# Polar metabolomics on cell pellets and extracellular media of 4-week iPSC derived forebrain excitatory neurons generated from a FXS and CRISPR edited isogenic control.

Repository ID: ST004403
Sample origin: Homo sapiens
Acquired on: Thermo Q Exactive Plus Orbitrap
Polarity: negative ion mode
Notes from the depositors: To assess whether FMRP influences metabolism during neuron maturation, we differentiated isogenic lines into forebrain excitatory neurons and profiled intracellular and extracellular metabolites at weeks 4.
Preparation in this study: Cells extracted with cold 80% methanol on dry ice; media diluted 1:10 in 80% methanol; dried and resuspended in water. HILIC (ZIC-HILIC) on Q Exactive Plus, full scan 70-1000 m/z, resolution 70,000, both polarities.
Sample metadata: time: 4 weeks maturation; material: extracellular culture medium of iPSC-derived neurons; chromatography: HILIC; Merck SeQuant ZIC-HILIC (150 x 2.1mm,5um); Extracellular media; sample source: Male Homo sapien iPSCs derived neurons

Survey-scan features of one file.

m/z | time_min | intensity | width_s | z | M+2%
105.032 | 3.29 | 4.1e5 | 16 | - | -
77.013 | 3.29 | 3.4e5 | 14 | - | -
108.027 | 3.29 | 3.1e5 | 7 | - | -
171.138 | 3.29 | 2.2e5 | 9 | - | -
199.073 | 3.31 | 1.3e6 | 20 | - | -
137.046 | 3.31 | 1.1e6 | 17 | - | -
170.046 | 3.31 | 1.0e6 | 20 | - | -
131.043 | 3.31 | 7.8e5 | 21 | - | -
217.084 | 3.31 | 7.3e5 | 20 | - | -
168.041 | 3.31 | 6.0e5 | 17 | - | -
131.060 | 3.31 | 5.9e5 | 20 | - | -
164.057 | 3.31 | 5.7e5 | 14 | - | -
123.038 | 3.31 | 5.4e5 | 16 | - | -
122.024 | 3.31 | 5.1e5 | 16 | - | -
204.052 | 3.31 | 4.7e5 | 20 | - | -
198.042 | 3.31 | 4.7e5 | 18 | - | -
120.032 | 3.31 | 4.7e5 | 20 | - | -
139.014 | 3.31 | 4.5e5 | 21 | - | -
139.061 | 3.31 | 4.2e5 | 16 | - | -
208.062 | 3.31 | 4.1e5 | 18 | - | -
125.054 | 3.31 | 4.1e5 | 30 | - | -
133.015 | 3.31 | 4.1e5 | 18 | - | -
211.062 | 3.31 | 4.0e5 | 13 | - | -
203.068 | 3.31 | 3.4e5 | 18 | - | -
174.086 | 3.31 | 3.4e5 | 21 | - | -
185.070 | 3.31 | 3.4e5 | 16 | - | -
109.051 | 3.31 | 3.3e5 | 10 | - | -
197.046 | 3.31 | 3.2e5 | 9 | - | -
195.052 | 3.31 | 2.9e5 | 14 | - | -
91.012 | 3.31 | 2.6e5 | 7 | - | -
151.014 | 3.31 | 2.4e5 | 9 | - | -
188.093 | 3.34 | 1.5e6 | 65 | - | -
227.105 | 3.34 | 1.1e6 | 21 | - | -
186.041 | 3.34 | 8.0e5 | 16 | - | -
220.084 | 3.34 | 5.9e5 | 15 | - | -
229.073 | 3.34 | 4.6e5 | 14 | - | -
308.127 | 3.34 | 4.1e5 | 30 | - | -
162.054 | 3.34 | 3.7e5 | 7 | - | -
217.109 | 3.34 | 3.6e5 | 20 | - | -
269.080 | 3.34 | 3.4e5 | 15 | - | -
122.043 | 3.34 | 3.3e5 | 6 | - | -
145.039 | 3.34 | 3.0e5 | 18 | - | -
261.090 | 3.34 | 2.5e5 | 4 | - | -
76.969 | 3.34 | 2.5e5 | 11 | - | -
310.106 | 3.34 | 2.4e5 | 20 | - | -
238.093 | 3.34 | 2.3e5 | 4 | - | -
165.030 | 3.41 | 2.9e5 | 16 | - | -
172.957 | 3.41 | 2.3e5 | 6 | - | -
178.025 | 3.41 | 2.2e5 | 6 | - | -
134.046 | 3.46 | 9.7e5 | 10 | - | -
88.039 | 3.46 | 4.0e5 | 60 | - | -
163.112 | 3.48 | 4.2e5 | 74 | - | -
115.014 | 3.50 | 1.5e6 | 13 | - | -
182.046 | 3.50 | 1.4e6 | 40 | - | -
203.057 | 3.50 | 1.3e6 | 40 | - | -
176.057 | 3.50 | 1.2e6 | 30 | - | -
172.051 | 3.50 | 1.2e6 | 34 | - | -
223.074 | 3.50 | 1.0e6 | 8 | - | -
219.088 | 3.50 | 8.8e5 | 7 | - | -
153.030 | 3.50 | 7.9e5 | 13 | - | -
197.058 | 3.50 | 6.7e5 | 40 | - | -
215.068 | 3.50 | 6.7e5 | 9 | - | -
106.036 | 3.50 | 6.5e5 | 10 | - | -
164.065 | 3.50 | 5.9e5 | 9 | - | -
170.072 | 3.50 | 5.8e5 | 30 | - | -
123.038 | 3.50 | 5.7e5 | 7 | - | -
96.032 | 3.50 | 5.4e5 | 11 | - | -
156.031 | 3.50 | 5.2e5 | 7 | - | -
163.025 | 3.50 | 5.0e5 | 20 | - | -
199.098 | 3.50 | 4.9e5 | 9 | - | -
122.054 | 3.50 | 4.8e5 | 56 | - | -
112.998 | 3.50 | 4.5e5 | 33 | - | -
137.058 | 3.50 | 4.5e5 | 10 | - | -
207.052 | 3.50 | 4.4e5 | 9 | - | -
109.998 | 3.50 | 4.3e5 | 24 | - | -
163.069 | 3.50 | 4.3e5 | 56 | - | -
101.982 | 3.50 | 4.2e5 | 19 | - | -
208.063 | 3.50 | 4.0e5 | 6 | - | -
93.019 | 3.50 | 3.8e5 | 34 | - | -
156.041 | 3.50 | 3.7e5 | 6 | - | -
214.092 | 3.50 | 3.6e5 | 6 | - | -
185.070 | 3.50 | 3.5e5 | 11 | - | -
196.072 | 3.50 | 3.2e5 | 10 | - | -
142.061 | 3.50 | 3.2e5 | 9 | - | -
162.054 | 3.50 | 3.1e5 | 10 | - | -
122.043 | 3.50 | 3.1e5 | 9 | - | -
147.019 | 3.50 | 3.1e5 | 10 | - | -
247.095 | 3.50 | 3.1e5 | 7 | - | -
209.058 | 3.50 | 3.0e5 | 7 | - | -
131.009 | 3.50 | 3.0e5 | 10 | - | -
254.069 | 3.50 | 3.0e5 | 4 | - | -
203.068 | 3.50 | 2.9e5 | 10 | - | -
129.032 | 3.50 | 2.9e5 | 7 | - | -
260.079 | 3.50 | 2.8e5 | 23 | - | -
160.014 | 3.50 | 2.7e5 | 6 | - | -
274.095 | 3.50 | 2.2e5 | 17 | - | -
233.079 | 3.50 | 2.1e5 | 7 | - | -
104.024 | 3.53 | 1.3e6 | 13 | - | -
148.062 | 3.53 | 9.9e5 | 36 | - | -
146.046 | 3.53 | 9.4e5 | 40 | - | -
172.070 | 3.53 | 8.2e5 | 9 | - | -
84.019 | 3.53 | 6.6e5 | 9 | - | -
72.992 | 3.53 | 6.4e5 | 10 | - | -
182.056 | 3.53 | 6.4e5 | 7 | - | -
116.034 | 3.53 | 5.9e5 | 41 | - | -
96.019 | 3.53 | 5.0e5 | 7 | - | -
132.029 | 3.53 | 4.7e5 | 11 | - | -
129.031 | 3.53 | 4.2e5 | 21 | - | -
175.098 | 3.53 | 4.1e5 | 9 | - | -
120.043 | 3.53 | 4.1e5 | 6 | - | -
151.025 | 3.53 | 3.7e5 | 28 | - | -
106.004 | 3.53 | 3.5e5 | 7 | - | -
167.045 | 3.53 | 3.5e5 | 7 | - | -
161.035 | 3.53 | 3.0e5 | 7 | - | -
147.043 | 3.53 | 2.8e5 | 6 | - | -
143.082 | 3.53 | 2.7e5 | 7 | - | -
195.052 | 3.53 | 2.4e5 | 10 | - | -
121.027 | 3.55 | 1.1e6 | 10 | - | -
85.039 | 3.55 | 5.2e5 | 11 | - | -
126.066 | 3.55 | 3.9e5 | 13 | - | -
165.066 | 3.55 | 3.5e5 | 9 | - | -
102.009 | 3.55 | 3.2e5 | 6 | - | -
234.063 | 3.55 | 2.6e5 | 4 | - | -
222.063 | 3.55 | 2.1e5 | 4 | - | -
150.055 | 3.65 | 4.1e5 | 17 | - | -
88.047 | 3.65 | 3.7e5 | 17 | - | -
242.105 | 3.67 | 1.1e6 | 14 | - | -
229.084 | 3.67 | 1.1e6 | 17 | - | -
217.073 | 3.67 | 1.1e6 | 13 | - | -
222.078 | 3.67 | 7.5e5 | 13 | - | -
195.067 | 3.67 | 7.5e5 | 34 | - | -
186.067 | 3.67 | 6.8e5 | 26 | - | -
192.077 | 3.67 | 6.5e5 | 115 | - | -
217.084 | 3.67 | 5.9e5 | 24 | - | -
254.116 | 3.67 | 5.4e5 | 10 | - | -
239.069 | 3.67 | 5.4e5 | 14 | - | -
254.105 | 3.67 | 5.2e5 | 13 | - | -
284.127 | 3.67 | 5.0e5 | 4 | - | -
160.087 | 3.67 | 4.6e5 | 24 | - | -
134.059 | 3.67 | 4.4e5 | 30 | - | -
197.046 | 3.67 | 4.4e5 | 34 | - | -
204.077 | 3.67 | 4.2e5 | 23 | - | -
190.081 | 3.67 | 3.9e5 | 34 | - | -
112.003 | 3.67 | 3.8e5 | 26 | - | -
262.095 | 3.67 | 3.4e5 | 4 | - | -
265.085 | 3.67 | 3.3e5 | 22 | - | -
225.078 | 3.67 | 3.1e5 | 6 | - | -
261.111 | 3.67 | 3.1e5 | 4 | - | -
248.115 | 3.67 | 2.9e5 | 4 | - | -
297.111 | 3.67 | 2.9e5 | 11 | - | -
223.083 | 3.67 | 2.8e5 | 4 | - | -
242.116 | 3.67 | 2.8e5 | 7 | - | -
103.014 | 3.67 | 2.7e5 | 7 | - | -
323.138 | 3.67 | 2.6e5 | 11 | - | -
286.106 | 3.67 | 2.5e5 | 4 | - | -
242.080 | 3.67 | 2.5e5 | 4 | - | -
279.111 | 3.67 | 2.5e5 | 10 | - | -
287.090 | 3.67 | 2.3e5 | 4 | - | -
325.117 | 3.67 | 2.3e5 | 4 | - | -
337.154 | 3.67 | 2.3e5 | 4 | - | -
328.117 | 3.67 | 2.2e5 | 4 | - | -
236.069 | 3.67 | 2.2e5 | 9 | - | -
275.127 | 3.67 | 2.2e5 | 4 | - | -
295.095 | 3.67 | 2.1e5 | 4 | - | -
335.138 | 3.67 | 2.1e5 | 46 | - | -
131.060 | 3.69 | 6.2e5 | 30 | - | -
134.054 | 3.69 | 5.2e5 | 18 | - | -
194.056 | 3.69 | 5.1e5 | 37 | - | -
201.041 | 3.69 | 5.0e5 | 24 | - | -
207.052 | 3.69 | 4.4e5 | 20 | - | -
185.057 | 3.69 | 4.3e5 | 11 | - | -
182.056 | 3.69 | 4.3e5 | 37 | - | -
139.061 | 3.69 | 4.0e5 | 34 | - | -
199.081 | 3.69 | 4.0e5 | 54 | - | -
178.098 | 3.69 | 3.4e5 | 11 | - | -
173.057 | 3.69 | 2.9e5 | 14 | - | -
192.088 | 3.72 | 4.8e5 | 31 | - | -
179.093 | 3.72 | 4.6e5 | 37 | - | -
168.077 | 3.72 | 4.4e5 | 64 | - | -
112.998 | 3.72 | 3.5e5 | 53 | - | -
205.109 | 3.72 | 3.2e5 | 23 | - | -
133.999 | 3.72 | 3.0e5 | 9 | - | -
206.057 | 3.72 | 2.6e5 | 11 | - | -
229.092 | 3.72 | 2.2e5 | 7 | - | -
241.084 | 3.74 | 1.4e6 | 13 | - | -
255.100 | 3.74 | 1.4e6 | 13 | - | -
230.105 | 3.74 | 1.3e6 | 14 | - | -
193.072 | 3.74 | 1.3e6 | 60 | - | -
227.105 | 3.74 | 1.2e6 | 13 | 1 | -
226.073 | 3.74 | 1.2e6 | 13 | - | -
218.068 | 3.74 | 1.1e6 | 24 | - | -
190.062 | 3.74 | 9.4e5 | 46 | - | -
187.073 | 3.74 | 9.1e5 | 36 | - | -
212.057 | 3.74 | 8.9e5 | 31 | - | -
134.046 | 3.74 | 8.9e5 | 24 | - | -
252.100 | 3.74 | 8.8e5 | 31 | - | -
197.083 | 3.74 | 8.6e5 | 31 | - | -
269.116 | 3.74 | 7.8e5 | 14 | - | -
264.101 | 3.74 | 7.6e5 | 13 | 1 | -
246.100 | 3.74 | 7.4e5 | 14 | - | -
144.043 | 3.74 | 7.2e5 | 11 | - | -
227.068 | 3.74 | 7.2e5 | 14 | - | -
206.068 | 3.74 | 6.9e5 | 18 | - | -
231.100 | 3.74 | 6.6e5 | 11 | - | -
215.057 | 3.74 | 6.5e5 | 37 | - | -
214.109 | 3.74 | 6.4e5 | 37 | - | -
220.084 | 3.74 | 6.3e5 | 14 | - | -
270.111 | 3.74 | 6.2e5 | 9 | - | -
187.098 | 3.74 | 6.1e5 | 38 | - | -
278.116 | 3.74 | 6.1e5 | 12 | - | -
281.116 | 3.74 | 5.8e5 | 13 | - | -
240.100 | 3.74 | 5.7e5 | 10 | - | -
178.073 | 3.74 | 5.7e5 | 27 | - | -
216.052 | 3.74 | 5.6e5 | 26 | - | -
189.089 | 3.74 | 5.6e5 | 46 | - | -
174.030 | 3.74 | 5.4e5 | 34 | - | -
231.089 | 3.74 | 5.3e5 | 14 | - | -
238.073 | 3.74 | 5.2e5 | 14 | - | -
208.062 | 3.74 | 5.1e5 | 16 | - | -
234.100 | 3.74 | 5.0e5 | 13 | - | -
294.111 | 3.74 | 4.9e5 | 13 | - | -
273.111 | 3.74 | 4.3e5 | 14 | - | -
192.041 | 3.74 | 4.2e5 | 30 | - | -
283.095 | 3.74 | 4.2e5 | 9 | - | -
188.065 | 3.74 | 4.0e5 | 9 | - | -
188.046 | 3.74 | 4.0e5 | 11 | - | -
224.058 | 3.74 | 3.8e5 | 24 | - | -
162.041 | 3.74 | 3.8e5 | 33 | - | -
96.019 | 3.74 | 3.7e5 | 26 | - | -
209.067 | 3.74 | 3.6e5 | 20 | - | -
185.070 | 3.74 | 3.6e5 | 24 | - | -
312.122 | 3.74 | 3.5e5 | 10 | - | -
233.068 | 3.74 | 3.5e5 | 20 | - | -
271.132 | 3.74 | 3.5e5 | 31 | - | -
174.086 | 3.74 | 3.5e5 | 28 | - | -
166.025 | 3.74 | 3.3e5 | 17 | - | -
173.065 | 3.74 | 3.3e5 | 14 | - | -
233.104 | 3.74 | 3.2e5 | 12 | - | -
283.132 | 3.74 | 3.2e5 | 13 | - | -
293.127 | 3.74 | 3.2e5 | 7 | - | -
147.075 | 3.74 | 3.2e5 | 18 | - | -
292.096 | 3.74 | 3.0e5 | 7 | - | -
226.092 | 3.74 | 3.0e5 | 11 | - | -
258.111 | 3.74 | 3.0e5 | 4 | - | -
254.080 | 3.74 | 3.0e5 | 7 | - | -
203.076 | 3.74 | 2.9e5 | 6 | - | -
300.122 | 3.74 | 2.9e5 | 7 | - | -
203.068 | 3.74 | 2.9e5 | 7 | - | -
228.100 | 3.74 | 2.8e5 | 9 | - | -
161.054 | 3.74 | 2.8e5 | 14 | - | -
295.132 | 3.74 | 2.8e5 | 4 | - | -
277.096 | 3.74 | 2.8e5 | 6 | - | -
291.112 | 3.74 | 2.8e5 | 14 | - | -
122.043 | 3.74 | 2.8e5 | 13 | - | -
234.063 | 3.74 | 2.7e5 | 6 | - | -
225.053 | 3.74 | 2.7e5 | 4 | - | -
284.090 | 3.74 | 2.7e5 | 7 | - | -
296.091 | 3.74 | 2.6e5 | 4 | - | -
299.126 | 3.74 | 2.6e5 | 9 | - | -
224.069 | 3.74 | 2.5e5 | 6 | - | -
268.132 | 3.74 | 2.4e5 | 6 | - | -
246.063 | 3.74 | 2.4e5 | 4 | - | -
301.106 | 3.74 | 2.4e5 | 4 | - | -
243.064 | 3.74 | 2.4e5 | 9 | - | -
324.122 | 3.74 | 2.4e5 | 9 | - | -
245.104 | 3.74 | 2.2e5 | 4 | - | -
221.058 | 3.74 | 2.2e5 | 4 | - | -
241.073 | 3.74 | 2.2e5 | 4 | - | -
272.127 | 3.74 | 2.2e5 | 4 | - | -
129.045 | 3.76 | 4.9e5 | 17 | - | -
120.043 | 3.76 | 4.2e5 | 17 | - | -
137.058 | 3.76 | 4.1e5 | 14 | - | -
219.052 | 3.76 | 3.0e5 | 28 | - | -
147.043 | 3.76 | 2.8e5 | 10 | - | -
239.060 | 3.76 | 2.6e5 | 4 | - | -
101.034 | 3.76 | 2.4e5 | 7 | - | -
126.935 | 3.79 | 2.9e5 | 9 | - | -
174.049 | 3.79 | 2.7e5 | 31 | - | -
262.085 | 3.79 | 2.1e5 | 46 | - | -
224.104 | 3.81 | 2.8e5 | 17 | - | -
166.050 | 3.81 | 2.2e5 | 9 | - | -
106.043 | 3.88 | 4.8e5 | 14 | - | -
83.032 | 3.88 | 4.1e5 | 54 | - | -
144.066 | 3.88 | 3.7e5 | 9 | - | -
112.014 | 3.88 | 3.7e5 | 27 | - | -
171.138 | 3.88 | 2.9e5 | 7 | - | -
126.055 | 3.88 | 2.6e5 | 7 | - | -
82.048 | 3.88 | 2.6e5 | 9 | - | -
80.024 | 3.88 | 2.2e5 | 9 | - | -
135.044 | 3.88 | 2.1e5 | 7 | - | -
80.000 | 3.91 | 7.3e5 | 4 | - | -
132.029 | 3.98 | 5.3e5 | 7 | - | -
144.043 | 3.98 | 4.6e5 | 27 | - | -
129.030 | 3.98 | 3.1e5 | 17 | - | -
178.081 | 3.98 | 3.0e5 | 16 | - | -
105.032 | 3.98 | 2.9e5 | 13 | - | -
203.068 | 3.98 | 2.8e5 | 13 | - | -
185.057 | 3.98 | 2.7e5 | 17 | - | -
188.065 | 3.98 | 2.6e5 | 11 | - | -
108.027 | 3.98 | 2.6e5 | 11 | - | -
165.030 | 3.98 | 2.3e5 | 13 | - | -
147.038 | 3.98 | 2.3e5 | 9 | - | -
145.039 | 3.98 | 2.3e5 | 6 | - | -
184.071 | 3.98 | 2.1e5 | 6 | - | -
171.138 | 4.03 | 2.7e5 | 7 | - | -
161.035 | 4.05 | 2.4e5 | 13 | - | -
214.092 | 4.10 | 3.5e5 | 17 | - | -
148.087 | 4.10 | 2.8e5 | 14 | - | -
126.055 | 4.10 | 2.7e5 | 11 | - | -
85.028 | 4.12 | 2.2e5 | 10 | - | -
112.984 | 4.14 | 4.0e5 | 31 | - | -
142.050 | 4.14 | 3.1e5 | 23 | - | -
109.998 | 4.17 | 4.1e5 | 13 | - | -
80.000 | 4.17 | 3.7e5 | 7 | - | -
105.032 | 4.17 | 3.5e5 | 14 | - | -
130.050 | 4.17 | 3.2e5 | 7 | - | -
102.008 | 4.17 | 3.1e5 | 6 | - | -
103.014 | 4.17 | 3.0e5 | 26 | - | -
133.015 | 4.17 | 3.0e5 | 19 | - | -
195.088 | 4.17 | 2.8e5 | 9 | - | -
166.025 | 4.17 | 2.8e5 | 20 | - | -
205.109 | 4.17 | 2.8e5 | 14 | - | -
156.041 | 4.17 | 2.5e5 | 6 | - | -
185.066 | 4.17 | 2.4e5 | 9 | - | -
171.102 | 4.17 | 2.3e5 | 6 | - | -
129.032 | 4.17 | 2.3e5 | 6 | - | -
250.094 | 4.17 | 2.1e5 | 4 | - | -
87.007 | 4.19 | 1.5e6 | 19 | - | -
103.039 | 4.22 | 5.4e5 | 19 | - | -
101.023 | 4.22 | 2.6e5 | 46 | - | -
121.029 | 4.24 | 2.9e5 | 9 | - | -
110.974 | 4.26 | 2.5e5 | 7 | - | -
199.170 | 4.26 | 2.3e5 | 23 | - | -
217.109 | 4.31 | 3.3e5 | 37 | - | -
195.052 | 4.31 | 2.7e5 | 30 | - | -
215.105 | 4.33 | 5.2e5 | 60 | - | -
198.042 | 4.33 | 4.6e5 | 13 | - | -
84.044 | 4.33 | 3.5e5 | 93 | - | -
175.098 | 4.33 | 3.4e5 | 43 | - | -
147.075 | 4.33 | 3.4e5 | 31 | - | -
192.041 | 4.33 | 3.3e5 | 27 | - | -
173.065 | 4.33 | 3.2e5 | 31 | - | -
148.087 | 4.33 | 3.2e5 | 16 | - | -
174.086 | 4.33 | 3.1e5 | 14 | - | -
185.070 | 4.33 | 3.1e5 | 7 | - | -
203.068 | 4.33 | 2.8e5 | 6 | - | -
203.076 | 4.33 | 2.7e5 | 7 | - | -
217.092 | 4.33 | 2.7e5 | 6 | - | -
242.080 | 4.33 | 2.5e5 | 4 | - | -
211.082 | 4.33 | 2.4e5 | 10 | - | -
206.057 | 4.33 | 2.4e5 | 9 | - | -
91.012 | 4.33 | 2.3e5 | 9 | - | -
178.025 | 4.33 | 2.1e5 | 10 | - | -
223.083 | 4.33 | 2.1e5 | 16 | - | -
134.046 | 4.36 | 7.7e5 | 29 | - | -
253.121 | 4.36 | 4.8e5 | 26 | - | -
112.003 | 4.36 | 4.1e5 | 31 | - | -
181.072 | 4.36 | 3.9e5 | 30 | - | -
126.066 | 4.36 | 3.2e5 | 7 | - | -
108.027 | 4.36 | 3.1e5 | 17 | - | -
147.043 | 4.36 | 3.0e5 | 9 | - | -
224.069 | 4.36 | 2.8e5 | 4 | - | -
125.054 | 4.36 | 2.8e5 | 6 | - | -
219.052 | 4.36 | 2.7e5 | 7 | - | -
143.047 | 4.36 | 2.4e5 | 6 | - | -
225.053 | 4.36 | 2.1e5 | 7 | - | -
166.053 | 4.38 | 1.1e6 | 183 | - | -
219.107 | 4.38 | 2.9e5 | 10 | - | -
171.138 | 4.38 | 2.8e5 | 9 | - | -
259.120 | 4.41 | 3.0e5 | 17 | - | -
145.040 | 4.41 | 2.3e5 | 10 | - | -
126.935 | 4.43 | 2.5e5 | 31 | - | -
156.041 | 4.48 | 3.1e5 | 13 | - | -
205.109 | 4.48 | 2.9e5 | 10 | - | -
187.081 | 4.50 | 7.1e5 | 10 | - | -
171.030 | 4.50 | 7.1e5 | 34 | - | -
175.025 | 4.50 | 6.5e5 | 7 | - | -
133.015 | 4.50 | 5.0e5 | 7 | - | -
190.081 | 4.50 | 4.3e5 | 7 | - | -
120.043 | 4.50 | 4.3e5 | 7 | - | -
167.045 | 4.50 | 4.3e5 | 39 | - | -
139.014 | 4.50 | 4.2e5 | 9 | - | -
144.043 | 4.50 | 4.0e5 | 10 | - | -
163.025 | 4.50 | 4.0e5 | 20 | - | -
109.998 | 4.50 | 3.9e5 | 9 | - | -
202.109 | 4.50 | 3.8e5 | 6 | - | -
197.046 | 4.50 | 3.7e5 | 10 | - | -
211.062 | 4.50 | 3.6e5 | 7 | - | -
213.053 | 4.50 | 3.6e5 | 7 | - | -
105.032 | 4.50 | 3.6e5 | 9 | - | -
108.027 | 4.50 | 3.4e5 | 6 | - | -
153.041 | 4.50 | 3.4e5 | 9 | - | -
219.052 | 4.50 | 3.4e5 | 20 | - | -
254.080 | 4.50 | 3.1e5 | 7 | - | -
93.019 | 4.50 | 3.0e5 | 17 | - | -
174.049 | 4.50 | 3.0e5 | 10 | - | -
162.041 | 4.50 | 3.0e5 | 7 | - | -
151.014 | 4.50 | 2.9e5 | 6 | - | -
145.039 | 4.50 | 2.9e5 | 6 | - | -
258.111 | 4.50 | 2.7e5 | 7 | - | -
